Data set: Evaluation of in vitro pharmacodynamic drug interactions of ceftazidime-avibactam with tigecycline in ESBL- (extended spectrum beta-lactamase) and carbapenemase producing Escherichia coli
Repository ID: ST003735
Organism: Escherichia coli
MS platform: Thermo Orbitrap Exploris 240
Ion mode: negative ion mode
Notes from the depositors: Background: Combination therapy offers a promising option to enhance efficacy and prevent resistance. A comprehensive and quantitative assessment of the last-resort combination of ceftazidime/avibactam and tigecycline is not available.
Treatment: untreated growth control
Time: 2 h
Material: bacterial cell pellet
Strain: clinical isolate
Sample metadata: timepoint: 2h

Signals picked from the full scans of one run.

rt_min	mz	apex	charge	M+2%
7.96	210.9318	4.9e5	-	-
7.96	133.0522	1.8e5	-	-
7.96	90.0189	9.1e4	-	-
7.97	89.0245	1.1e6	-	-
7.97	92.9281	1.0e6	-	-
7.97	94.9251	6.8e5	-	-
7.97	132.8680	5.6e5	-	-
7.97	194.9060	2.8e5	-	-
7.97	176.9812	2.1e5	1	55
7.97	87.0088	1.9e5	-	-
7.98	162.8425	1.9e6	-	-
7.98	61.0183	1.7e6	-	-
7.98	141.0171	1.5e6	-	-
7.98	159.9056	1.3e6	1	9
7.98	134.8948	1.1e6	-	-
7.98	167.8346	9.2e5	-	-
7.98	166.8355	6.0e5	-	-
7.98	166.8367	4.4e5	-	-
7.98	206.9746	2.4e5	-	-
7.98	179.9557	2.1e5	-	-
7.98	187.0725	2.1e5	-	-
7.98	192.9587	2.0e5	-	-
7.98	297.2435	1.3e5	1	-
7.98	181.9529	9.5e4	-	-
7.98	147.0679	8.7e4	-	-
7.98	142.0511	8.7e4	-	-
7.98	186.1137	8.5e4	-	-
7.98	183.9271	8.3e4	-	-
7.98	178.8232	7.5e4	-	-
7.98	169.8316	7.3e4	-	-
7.99	257.8192	2.2e6	-	-
7.99	174.8291	1.6e6	-	-
7.99	174.8273	7.7e5	1	70
7.99	186.9248	7.1e5	-	-
7.99	259.8162	6.4e5	-	-
7.99	269.2123	2.5e5	1	-
7.99	155.0019	2.5e5	-	-
7.99	219.8454	2.4e5	-	-
7.99	210.9464	1.9e5	-	-
7.99	221.8425	1.7e5	-	-
7.99	136.8633	1.7e5	-	-
7.99	258.8190	1.5e5	-	-
7.99	101.0245	1.4e5	-	-
7.99	169.8339	1.3e5	-	-
7.99	160.8439	1.3e5	-	-
7.99	253.8269	1.3e5	-	-
7.99	61.9873	1.1e5	-	-
7.99	261.8132	1.1e5	-	-
7.99	85.9997	9.5e4	-	-
7.99	180.8598	8.0e4	-	-
7.99	191.8585	7.7e4	-	-
7.99	300.7490	7.0e4	-	-
8.00	134.8650	4.3e5	-	-
8.00	202.0264	1.7e5	1	-
8.00	263.8894	1.6e5	-	-
8.00	119.9471	1.6e5	-	-
8.00	105.9895	9.5e4	-	-
8.00	318.7201	7.0e4	-	-
8.01	123.9022	1.3e5	-	-
8.01	129.0558	1.3e5	-	-
8.01	197.8522	7.9e4	-	-
8.01	332.6970	7.7e4	-	-
8.02	83.0251	6.7e5	-	-
8.02	146.9661	4.0e5	-	-
8.02	116.9726	2.1e5	-	-
8.02	94.9654	1.1e5	-	-
8.03	201.0256	1.5e6	-	-
8.03	134.9435	2.8e5	-	-
8.03	102.0561	9.9e4	-	-
8.03	157.0161	7.7e4	-	-
8.03	242.9665	7.1e4	-	-
8.04	221.0308	3.7e5	-	-
8.04	235.9737	2.6e5	-	-
8.04	158.9951	1.9e5	-	-
8.04	179.0383	1.5e5	-	-
8.04	156.9627	1.0e5	-	-
8.04	240.9697	1.0e5	-	-
8.04	118.9308	7.3e4	-	-
8.05	410.9036	8.0e4	-	-
8.05	391.1532	7.5e4	-	-
8.07	430.8729	8.9e4	-	-
8.07	314.8850	7.9e4	-	-
8.08	132.9465	2.0e6	1	30
8.08	61.0181	1.8e6	-	-
8.08	494.9567	2.1e5	-	-
8.08	510.9340	1.2e5	-	-
8.09	328.9005	7.2e5	1	51
8.09	622.8309	3.0e5	1	74
8.09	412.9575	1.4e5	-	-
8.09	230.9234	1.4e5	-	-
8.09	528.8499	8.3e4	-	-
8.09	592.9338	7.6e4	-	-
8.10	646.8754	1.9e6	1	40
8.10	338.9295	1.2e6	1	21
8.10	426.8777	7.4e5	1	54
8.10	744.8522	6.1e5	1	46
8.10	534.8831	5.8e5	1	39
8.10	524.8543	5.2e5	1	52
8.10	632.8598	3.5e5	1	42
8.10	240.9522	2.7e5	-	-
8.10	842.8288	2.5e5	1	53
8.10	396.9798	2.3e5	1	35
8.10	630.9014	2.2e5	1	36
8.10	552.8944	1.8e5	-	-
8.10	720.8077	1.6e5	-	-
8.10	730.8369	1.5e5	-	-
8.10	436.9460	1.4e5	-	-
8.10	650.8715	1.3e5	-	-
8.10	420.9327	1.1e5	-	-
8.10	748.8485	1.1e5	-	-
8.10	118.9308	1.1e5	-	-
8.10	453.8966	9.8e4	-	-
8.10	412.8623	8.7e4	-	-
8.10	496.9546	8.6e4	1	-
8.10	828.8133	7.8e4	-	-
8.10	626.8265	7.7e4	-	-
8.10	820.7821	7.6e4	-	-
8.11	436.9065	1.1e6	1	33
8.11	532.9249	4.1e5	1	23
8.11	299.0024	3.0e5	-	-
8.11	454.9176	2.2e5	1	-
8.11	356.9415	2.0e5	-	-
8.11	159.9654	1.9e5	-	-
8.11	722.8054	1.0e5	-	-
8.11	728.8783	9.8e4	-	-
8.11	818.7848	9.4e4	-	-
8.11	732.8345	8.8e4	-	-
8.11	128.9596	8.6e4	-	-
8.12	355.9198	8.0e4	-	-
8.13	238.9940	3.0e5	1	13
8.13	506.8883	8.5e4	-	-
8.13	156.9818	8.3e4	-	-
8.14	61.0181	2.0e6	-	-
8.14	434.9482	6.6e5	1	-
8.14	336.9712	6.0e5	1	17
8.14	422.8910	7.9e4	-	-
8.15	156.9647	2.3e5	-	-
8.15	322.9553	1.0e5	-	-
8.15	408.9116	9.5e4	-	-
8.17	61.0181	2.0e6	-	-
8.18	314.9802	1.5e5	-	-
8.18	236.9713	7.1e4	-	-
8.21	221.0307	4.4e5	1	7
8.21	352.2134	1.5e5	-	-
8.22	61.9884	1.0e6	-	-
8.22	179.0382	1.5e5	-	-
8.22	234.9759	1.4e5	-	-
8.22	221.1547	7.1e4	-	-
8.23	89.0244	7.5e5	-	-
8.23	127.0014	3.5e5	-	-
8.25	61.0181	1.8e6	-	-
8.25	61.9884	1.3e6	-	-
8.26	132.8679	2.1e5	-	-
8.27	61.0181	1.9e6	-	-
8.27	217.0031	1.2e6	-	-
8.27	202.0290	8.3e4	-	-
8.28	61.0182	1.8e6	-	-
8.28	156.9876	1.1e5	-	-
8.29	203.0232	2.0e5	-	-
8.29	134.0473	9.6e4	-	-
8.32	73.0295	3.0e5	-	-
8.33	61.0181	1.9e6	-	-
8.35	61.9884	2.0e6	-	-
8.39	61.0181	1.9e6	-	-
8.39	201.0256	1.4e6	-	-
8.40	217.0031	1.2e6	-	-
8.40	162.9400	4.0e5	-	-
8.40	141.0188	9.5e4	-	-
8.41	136.8633	9.4e4	-	-
8.43	89.0244	7.2e5	-	-
8.43	73.0295	2.9e5	-	-
8.45	61.0181	1.9e6	-	-
8.46	218.0064	7.9e4	-	-
8.48	136.8633	9.5e4	-	-
8.49	61.0181	1.9e6	-	-
8.50	180.9237	1.0e5	-	-
8.51	61.0181	1.8e6	-	-
8.57	136.8633	1.1e5	-	-
8.58	141.0196	7.8e4	-	-
8.59	106.0412	9.8e4	-	-
8.59	250.9816	9.3e4	-	-
8.60	146.9660	1.4e6	-	-
8.60	73.0295	3.0e5	-	-
8.61	61.0181	1.9e6	-	-
8.65	168.8364	2.8e5	-	-
8.66	136.8633	1.1e5	-	-
8.67	146.9661	1.3e6	-	-
8.67	137.1046	2.5e5	-	-
8.67	179.0382	8.9e4	-	-
8.68	61.0181	1.8e6	-	-
8.69	134.8650	2.3e5	-	-
8.70	201.0256	1.3e6	-	-
8.70	132.8680	5.0e5	-	-
8.70	83.0251	3.9e5	-	-
8.70	123.9022	1.6e5	-	-
8.71	134.8662	1.3e5	-	-
8.72	208.9347	1.3e5	-	-
8.72	85.9996	9.6e4	-	-
8.73	61.0181	1.8e6	-	-
8.73	168.8364	4.6e5	-	-
8.73	73.0295	3.1e5	1	-
8.73	174.8292	1.4e5	-	-
8.73	116.9287	8.0e4	-	-
8.74	170.8334	7.4e5	1	47
8.74	155.0019	2.4e5	-	-
8.74	134.8948	2.2e5	-	-
8.75	165.0195	7.1e4	-	-
8.78	119.9471	2.1e5	-	-
8.78	65.0145	1.2e5	-	-
8.78	180.9237	8.0e4	-	-
8.78	121.9442	7.0e4	-	-
8.80	83.0251	5.2e5	-	-
8.80	116.9725	4.0e5	-	-
8.80	244.0552	2.0e5	-	-
8.80	140.9928	1.4e5	-	-
8.81	265.0749	2.0e6	1	-
8.81	221.0307	1.0e6	-	-
8.81	159.0776	8.0e5	1	-
8.81	137.1046	2.5e5	-	-
8.81	299.0064	2.0e5	-	-
8.81	85.0296	1.9e5	-	-
8.81	352.2131	1.7e5	-	-
8.81	317.9768	7.7e4	-	-
8.82	141.0132	1.0e6	-	-
8.82	320.9971	5.0e5	-	-
8.82	241.0806	4.5e5	-	-
8.82	463.0126	1.4e5	-	-
8.82	427.0184	1.3e5	-	-
8.82	323.0836	1.3e5	-	-
8.82	388.9847	9.7e4	-	-
8.82	375.1793	9.2e4	-	-
8.83	485.0030	7.9e5	-	-
8.83	196.9944	2.5e5	-	-
8.83	545.0154	1.5e5	-	-
8.84	172.9579	2.8e5	-	-
8.85	209.0044	2.2e6	-	-
8.85	280.9785	7.9e5	-	-
8.85	608.9903	7.1e5	-	-
8.85	364.9791	4.7e5	-	-
8.85	358.9952	3.3e5	-	-
8.85	223.0265	3.0e5	-	-
8.85	282.9757	2.5e5	-	-
8.86	116.9725	1.9e6	-	-
8.86	362.9822	1.5e6	-	-
8.86	717.0426	1.4e6	-	-
8.86	305.0108	1.3e6	-	-
8.86	118.9696	8.2e5	-	-
8.86	526.9876	7.9e5	-	-
8.86	790.0327	6.0e5	-	-
8.86	386.9224	5.7e5	-	-
8.86	551.0536	4.7e5	-	-
8.86	305.0060	4.2e5	-	-
8.86	76.2564	3.8e5	-	-
8.86	528.9845	3.0e5	-	-
8.86	550.8552	2.6e5	-	-
8.86	472.0034	2.4e5	-	-
8.86	117.2577	2.2e5	-	-
8.86	305.0458	2.2e5	-	-
8.87	305.0120	1.3e6	-	-
8.87	797.5422	1.3e6	-	-
8.87	879.5449	1.2e6	2	-
8.87	444.9849	1.1e6	-	-
8.87	304.9500	6.3e5	-	-
8.87	283.0285	4.8e5	-	-
8.87	387.1340	4.4e5	-	-
8.87	690.9931	3.7e5	-	-
8.87	276.9918	3.5e5	-	-
8.87	137.7593	2.0e5	-	-
8.88	783.0247	8.6e5	-	-
8.88	128.0047	4.8e5	-	-
8.88	446.9821	3.4e5	-	-
8.88	523.0007	3.1e5	-	-
8.88	88.5610	1.6e5	-	-
8.89	70.3379	1.5e6	-	-
8.89	456.0172	9.5e5	-	-
8.89	225.0242	8.3e5	-	-
8.89	79.4495	6.0e5	-	-
8.89	96.7575	4.3e5	-	-
8.89	365.0319	4.2e5	-	-
8.89	117.2585	3.2e5	-	-
8.89	82.0030	1.7e5	-	-
8.90	756.0389	1.3e6	-	-
8.90	872.0361	8.1e5	-	-
8.90	447.0349	5.3e5	-	-
8.90	727.0179	3.3e5	-	-
8.90	440.9982	3.2e5	-	-
8.90	881.0488	2.8e5	-	-
8.90	621.0240	2.3e5	-	-
8.91	142.0232	3.4e5	-	-
8.91	839.5460	1.9e5	-	-
8.92	141.0123	1.3e6	-	-
8.92	831.0347	5.6e5	-	-
8.92	865.0274	4.9e5	-	-
8.92	718.0453	4.1e5	-	-
8.92	76.2564	3.6e5	-	-
8.92	457.0184	3.3e5	-	-
8.92	731.0116	2.9e5	-	-
8.92	539.0214	2.5e5	-	-
8.93	756.5407	6.0e5	-	-
8.93	554.0397	5.6e5	-	-
8.93	636.0428	3.6e5	-	-
8.93	387.0521	2.6e5	-	-
8.93	656.9959	2.4e5	-	-
8.93	850.5243	2.0e5	-	-
8.94	305.0973	5.1e5	-	-
8.94	223.0129	4.6e5	-	-
8.94	390.0342	4.0e5	-	-
8.94	223.0650	2.2e5	-	-
8.95	469.0572	2.5e5	-	-
8.95	529.0373	1.6e5	-	-
8.96	305.0353	9.7e5	-	-
8.96	580.0580	3.2e5	-	-
8.96	809.0209	3.1e5	-	-
8.97	256.0536	4.5e5	-	-
8.97	386.9250	4.0e5	-	-
8.97	748.0708	3.7e5	-	-
8.97	172.9580	3.3e5	-	-
8.97	158.9392	2.9e5	-	-
8.98	420.0602	1.4e6	1	-
8.98	502.0628	1.1e6	-	-
8.98	338.0569	1.1e6	-	-
8.98	574.9930	3.5e5	-	-
8.98	416.0532	3.4e5	-	-
8.98	498.0558	3.3e5	-	-
8.98	334.0497	3.1e5	-	-
8.99	170.0436	5.8e5	-	-
8.99	305.0385	3.5e5	-	-
8.99	143.0235	2.3e5	-	-
8.99	222.9756	1.4e5	-	-
9.00	584.0653	7.6e5	-	-
9.00	666.0681	6.0e5	-	-
9.00	649.0084	5.3e5	-	-
9.00	768.0197	2.6e5	2	-
9.00	790.5350	1.5e5	-	-
9.01	92.0475	1.3e6	-	-
9.01	140.9948	1.3e6	-	-
9.01	463.0122	2.6e5	-	-
9.01	523.0009	1.6e5	-	-
9.01	155.0326	1.6e5	-	-
9.02	403.0004	8.8e5	-	-
9.02	567.0057	7.4e5	-	-
9.02	88.0404	4.6e5	-	-
9.02	304.9525	3.2e5	-	-
9.02	509.0215	2.2e5	-	-
9.03	179.0382	4.7e5	-	-
9.03	196.9943	4.1e5	-	-
9.03	267.2330	1.8e5	-	-
9.03	821.0016	1.4e5	-	-
9.04	545.0148	1.4e5	-	-
9.04	813.0133	1.3e5	-	-
9.04	650.0111	9.8e4	-	-
9.05	345.0156	2.7e5	-	-
9.05	554.0065	1.6e5	-	-
9.05	225.9944	1.5e5	-	-
9.05	627.0176	9.9e4	-	-
9.05	809.5235	9.4e4	-	-
9.06	143.9914	1.3e6	-	-
9.06	159.0776	1.1e6	-	-
9.06	241.0806	1.0e6	1	-
9.06	119.0170	6.7e5	-	-
9.06	323.0837	3.5e5	-	-
9.06	405.0870	3.4e5	-	-
9.06	244.0550	1.8e5	-	-
9.06	198.9756	1.5e5	-	-
9.06	568.0094	1.4e5	-	-
9.06	267.0716	1.0e5	-	-
9.08	390.0010	3.4e5	-	-
9.08	738.9982	2.1e5	-	-
9.09	427.0187	2.7e5	-	-
9.09	487.0899	2.4e5	-	-
9.09	304.1310	1.2e5	-	-
9.09	141.0317	1.0e5	-	-
9.09	772.9954	9.4e4	-	-
9.09	141.0423	7.2e4	-	-
9.10	61.9884	1.5e6	-	-
9.10	569.0921	1.3e5	-	-
9.11	410.9875	1.2e5	-	-
9.12	381.0098	1.7e5	-	-
9.12	451.0803	1.1e5	-	-
9.12	533.0829	9.6e4	-	-
9.12	611.0402	7.7e4	-	-
9.12	687.0058	7.2e4	-	-
9.13	207.0420	1.7e6	-	-
9.13	778.0874	1.7e5	-	-
9.13	223.0132	1.1e5	-	-
9.13	369.0773	1.1e5	-	-
9.13	843.0149	8.4e4	-	-
9.13	449.0734	7.6e4	-	-
9.13	285.0671	7.5e4	-	-
9.14	140.9956	3.4e5	-	-
9.14	190.0519	3.0e5	-	-
9.14	134.0474	1.2e5	-	-
9.14	600.0666	9.3e4	-	-
9.14	349.1213	8.6e4	-	-
9.14	641.0895	7.6e4	-	-
9.14	171.0275	7.4e4	-	-
9.14	682.0696	7.3e4	-	-
9.15	140.9947	4.5e5	-	-
9.15	203.0641	2.9e5	-	-
9.15	76.0315	2.6e5	-	-
